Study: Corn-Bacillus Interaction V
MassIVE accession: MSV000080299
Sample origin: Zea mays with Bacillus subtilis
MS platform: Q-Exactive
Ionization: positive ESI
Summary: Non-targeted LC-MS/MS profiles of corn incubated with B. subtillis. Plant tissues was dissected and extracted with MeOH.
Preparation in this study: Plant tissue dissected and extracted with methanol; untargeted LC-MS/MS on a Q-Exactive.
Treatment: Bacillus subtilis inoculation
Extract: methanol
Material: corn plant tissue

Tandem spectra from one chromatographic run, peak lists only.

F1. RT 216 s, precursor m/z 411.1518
411.1525, 100; 90.9774, 7; 232.9291, 5
288.9352, 5; 217.8667, 4

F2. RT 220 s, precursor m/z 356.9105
90.9767, 100; 220.9347, 93; 288.9214, 31
124.0880, 5; 122.0823, 4

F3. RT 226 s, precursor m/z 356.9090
90.9767, 100; 220.9351, 76; 288.9273, 25
124.0877, 5; 326.7463, 4; 167.8870, 4
151.8621, 4

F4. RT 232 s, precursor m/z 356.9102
90.9768, 100; 220.9350, 77; 288.9235, 27
117.9423, 3; 149.1347, 3; 83.9722, 3

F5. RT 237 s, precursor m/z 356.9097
90.9767, 100; 220.9347, 65; 288.9267, 22
80.9487, 5; 289.9248, 4; 131.0908, 3
305.1919, 3; 156.1404, 3

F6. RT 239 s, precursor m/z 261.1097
90.9768, 100; 261.1089, 45; 192.9424, 10
221.1659, 3; 133.9584, 2

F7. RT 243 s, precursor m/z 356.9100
90.9768, 100; 220.9351, 70; 288.9219, 32
309.9038, 5; 202.1111, 4; 124.0887, 4
80.9484, 4; 298.9788, 4; 149.9728, 4
103.0539, 3

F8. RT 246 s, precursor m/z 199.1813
128.9509, 100; 146.9615, 73; 158.9616, 33
135.9471, 32; 131.9744, 26; 153.9560, 25
199.1837, 23; 100.0758, 19; 88.9685, 19
176.9747, 12

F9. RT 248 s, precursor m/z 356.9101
90.9767, 100; 220.9382, 61; 288.9223, 34
80.9488, 5; 124.0881, 4; 311.7935, 4
227.2663, 4; 248.9759, 3; 180.1332, 3
89.9491, 3

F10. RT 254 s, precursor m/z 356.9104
90.9767, 100; 220.9349, 74; 288.9220, 33
124.0883, 4; 80.9484, 3; 291.8872, 3
127.0553, 3

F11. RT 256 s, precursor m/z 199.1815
128.9508, 100; 146.9615, 71; 135.9456, 40
158.9615, 31; 199.1805, 29; 100.0757, 26
153.9564, 25; 131.9745, 21; 88.9685, 18
149.9869, 14

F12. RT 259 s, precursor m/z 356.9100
90.9767, 100; 220.9349, 72; 288.9222, 36
124.0880, 5; 81.0706, 4; 80.9483, 3
293.6801, 3

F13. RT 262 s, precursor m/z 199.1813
128.9507, 100; 146.9615, 72; 135.9455, 34
199.1809, 34; 158.9615, 32; 153.9562, 29
100.0757, 28; 131.9760, 25; 88.9686, 16
125.9612, 15

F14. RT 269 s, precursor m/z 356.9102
90.9767, 100; 220.9346, 72; 288.9221, 32
124.0884, 5; 88.0222, 4; 115.0568, 3
113.9310, 3

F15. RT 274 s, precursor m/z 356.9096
90.9767, 100; 220.9348, 74; 288.9217, 31
80.9487, 4; 124.0882, 4; 217.0213, 3
175.0377, 3; 304.1016, 3; 140.8484, 3
77.1094, 3

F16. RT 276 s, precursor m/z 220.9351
90.9767, 100; 178.1253, 41; 119.0507, 35
163.0393, 30; 135.0444, 15; 163.0761, 14
91.0543, 13; 161.0981, 7; 139.9644, 4
111.9695, 3

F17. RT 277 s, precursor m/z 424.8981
90.9766, 100; 220.9345, 84; 288.9218, 50
232.9314, 12; 250.9431, 8; 80.9487, 6
260.1370, 5

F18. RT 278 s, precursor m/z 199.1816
128.9508, 100; 146.9614, 71; 199.1808, 39
135.9455, 38; 158.9615, 38; 100.0768, 29
131.9742, 28; 153.9581, 27; 88.9685, 19
125.0039, 14

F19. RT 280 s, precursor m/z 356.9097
90.9767, 100; 220.9347, 74; 288.9221, 33
124.0880, 5; 221.9416, 3; 312.9030, 3
76.9473, 2

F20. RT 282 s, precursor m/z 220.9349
90.9767, 100; 178.1227, 49; 119.0492, 37
163.0390, 33; 135.0442, 15; 91.0551, 11
163.0773, 11; 111.9687, 3; 157.9755, 3
161.0978, 3

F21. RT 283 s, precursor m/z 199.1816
128.9507, 100; 146.9612, 57; 199.1804, 49
158.9614, 34; 100.0768, 28; 131.9743, 26
135.9457, 25; 153.9579, 21; 88.9684, 17
176.9743, 13

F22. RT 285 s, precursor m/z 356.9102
90.9767, 100; 220.9348, 73; 288.9221, 37
221.9419, 5; 124.0883, 4; 80.9482, 4
124.8780, 3

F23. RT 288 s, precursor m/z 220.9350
90.9767, 100; 178.1228, 54; 119.0492, 50
163.0391, 47; 91.0544, 17; 135.0455, 16
163.0775, 15; 153.9817, 5; 175.9634, 5
111.9691, 4

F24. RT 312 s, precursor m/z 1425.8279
666.6405, 100; 261.0366, 49; 162.0763, 46
667.6439, 33; 282.2794, 26; 300.2948, 23
598.1486, 12; 264.2717, 7; 648.6352, 6
283.2868, 5

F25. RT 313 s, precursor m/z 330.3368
207.1280, 100; 91.0555, 66; 124.0889, 60
165.1163, 54; 106.0878, 38; 88.0769, 37
240.2729, 35; 312.3322, 32; 171.0171, 24
166.1004, 21

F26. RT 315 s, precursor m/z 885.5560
607.2563, 100; 547.2344, 67; 184.0738, 42
608.2579, 35; 548.2401, 28; 579.2701, 6
606.2576, 5; 475.2200, 5; 81.0704, 4
857.5654, 4

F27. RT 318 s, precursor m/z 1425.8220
666.6411, 100; 162.0763, 52; 261.0373, 52
667.6429, 51; 282.2792, 28; 300.2900, 22
264.2727, 16; 109.0295, 12; 598.1444, 7
98.9853, 5

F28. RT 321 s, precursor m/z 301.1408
301.1404, 100; 184.8911, 14; 80.9488, 12
90.9772, 10; 88.0761, 9; 261.1877, 9
81.0709, 8; 162.9090, 8; 247.9836, 7
103.0174, 6

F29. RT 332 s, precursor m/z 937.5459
551.2054, 100; 552.2078, 42; 659.2478, 36
660.2529, 21; 937.5486, 19; 627.2208, 15
553.2236, 4; 184.0755, 3; 750.7684, 2
603.8867, 2

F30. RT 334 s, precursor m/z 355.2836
355.2885, 100; 308.8995, 7; 338.3414, 7
100.0757, 6; 117.1034, 3; 129.9891, 2
309.9038, 1; 80.9489, 1; 99.0922, 1
109.1023, 1

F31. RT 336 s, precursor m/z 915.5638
605.2398, 100; 545.2194, 72; 606.2435, 44
546.2208, 32; 317.0540, 19; 573.2145, 16
577.2447, 15; 499.2129, 14; 637.2653, 13
529.2217, 12

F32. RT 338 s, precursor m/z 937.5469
551.2057, 100; 659.2483, 44; 552.2085, 37
660.2519, 21; 627.2214, 17; 937.5413, 16
628.2404, 8; 553.2222, 3; 305.9839, 3

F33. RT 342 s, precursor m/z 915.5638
605.2399, 100; 545.2185, 80; 606.2429, 48
546.2206, 33; 577.2460, 28; 637.2683, 21
573.2151, 20; 529.2231, 19; 578.2601, 16
317.0596, 16

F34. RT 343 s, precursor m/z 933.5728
655.2763, 100; 623.2524, 67; 656.2798, 45
624.2507, 35; 654.2609, 34; 653.2704, 20
595.2641, 18; 596.2655, 10; 503.2173, 9
267.1520, 8

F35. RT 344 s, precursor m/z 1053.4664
607.2558, 100; 547.2334, 55; 608.2592, 41
548.2381, 19; 519.2491, 8; 299.0662, 8
167.0574, 7; 606.2606, 7; 553.2316, 6
857.5765, 6

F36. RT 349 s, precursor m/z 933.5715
655.2770, 100; 623.2507, 63; 656.2808, 54
654.2677, 30; 624.2515, 27; 933.5691, 25
595.2674, 19; 653.2744, 15; 527.2372, 13
639.2579, 12

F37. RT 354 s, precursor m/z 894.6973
894.7014, 100; 217.0893, 8; 95.0862, 2
769.5630, 2; 197.1485, 2; 147.0675, 2
352.1823, 2; 807.4780, 2; 488.1296, 2
128.0807, 2

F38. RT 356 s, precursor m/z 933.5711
655.2757, 100; 595.2540, 34; 654.2663, 34
623.2474, 33; 656.2770, 33; 549.2115, 22
581.2522, 19; 563.2401, 18; 505.2294, 16
594.2572, 14

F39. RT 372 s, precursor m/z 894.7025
894.7001, 100; 217.0880, 4; 500.3273, 3
95.0865, 3; 93.0703, 2; 639.9254, 2
248.0951, 2

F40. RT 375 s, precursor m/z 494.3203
365.1673, 100; 253.0421, 64; 309.1036, 51
421.2381, 37; 89.0604, 11; 133.0870, 11
366.1764, 10; 187.0382, 9; 433.0222, 7
355.8474, 7

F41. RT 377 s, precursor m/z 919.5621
581.2395, 100; 641.2607, 70; 609.2349, 67
495.2365, 44; 642.2776, 40; 582.2542, 39
565.2554, 29; 503.2519, 27; 610.2495, 27
509.2547, 17

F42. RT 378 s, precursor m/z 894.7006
894.7003, 100; 217.0890, 5; 198.9776, 3
239.8277, 3; 372.1376, 2; 145.1914, 2

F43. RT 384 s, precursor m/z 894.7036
894.7006, 100; 217.0895, 4; 198.9768, 4
129.9885, 3; 861.6358, 3; 307.2717, 3
772.1392, 3; 139.8707, 2

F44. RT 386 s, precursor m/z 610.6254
310.3152, 100; 282.2834, 94; 565.5695, 43
309.3253, 37; 281.2944, 30; 299.3051, 28
311.3193, 27; 283.2813, 26; 327.3377, 20
566.5672, 20

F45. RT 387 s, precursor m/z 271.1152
271.1151, 100; 254.2475, 28; 162.9980, 24
184.8914, 12; 135.0040, 6; 124.0882, 5
230.1432, 5; 148.0882, 3; 187.2162, 3
189.1155, 3

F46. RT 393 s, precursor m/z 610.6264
310.3148, 100; 282.2833, 97; 565.5681, 63
281.2942, 46; 309.3259, 45; 299.3044, 36
327.3378, 29; 311.3143, 28; 566.5688, 27
283.2813, 24

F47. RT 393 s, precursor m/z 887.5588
591.2599, 100; 609.2696, 69; 531.2391, 54
592.2612, 44; 610.2852, 33; 559.2477, 27
608.2723, 26; 607.2691, 26; 503.2542, 26
549.2614, 24

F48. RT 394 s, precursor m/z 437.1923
437.1932, 100; 89.0608, 15; 133.0877, 9
239.1511, 5; 393.3305, 3; 162.9993, 3
129.9890, 3; 195.1250, 3; 208.9601, 2
372.9232, 2

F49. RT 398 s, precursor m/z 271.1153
271.1151, 100; 162.9979, 29; 254.2479, 25
135.0044, 12; 184.8916, 9; 230.1433, 5
124.0878, 4; 90.9772, 4; 190.9724, 3
189.1170, 2

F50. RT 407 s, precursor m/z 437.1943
437.1929, 100; 89.0606, 15; 133.0870, 4
239.1520, 4; 162.9991, 4; 343.8758, 3
189.2137, 2

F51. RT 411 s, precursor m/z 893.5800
893.5780, 100; 523.2336, 95; 583.2532, 81
555.2615, 70; 614.2715, 69; 495.2391, 68
615.2830, 65; 582.2447, 60; 541.2474, 51
496.2454, 42

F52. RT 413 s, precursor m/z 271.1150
271.1153, 100; 162.9979, 28; 254.2477, 23
135.0031, 16; 184.8911, 12; 90.9775, 11
230.1422, 3; 148.0883, 3; 100.0768, 2
124.0876, 2

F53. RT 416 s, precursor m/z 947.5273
537.2233, 100; 349.1987, 59; 521.2294, 46
538.2271, 45; 609.2097, 36; 667.4685, 27
593.2281, 21; 668.4623, 12; 565.2277, 11
947.5328, 9

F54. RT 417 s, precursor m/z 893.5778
893.5781, 100; 614.2722, 91; 615.2782, 71
523.2328, 65; 583.2537, 53; 555.2614, 44
495.2385, 37; 582.2493, 36; 541.2437, 29
613.2640, 27
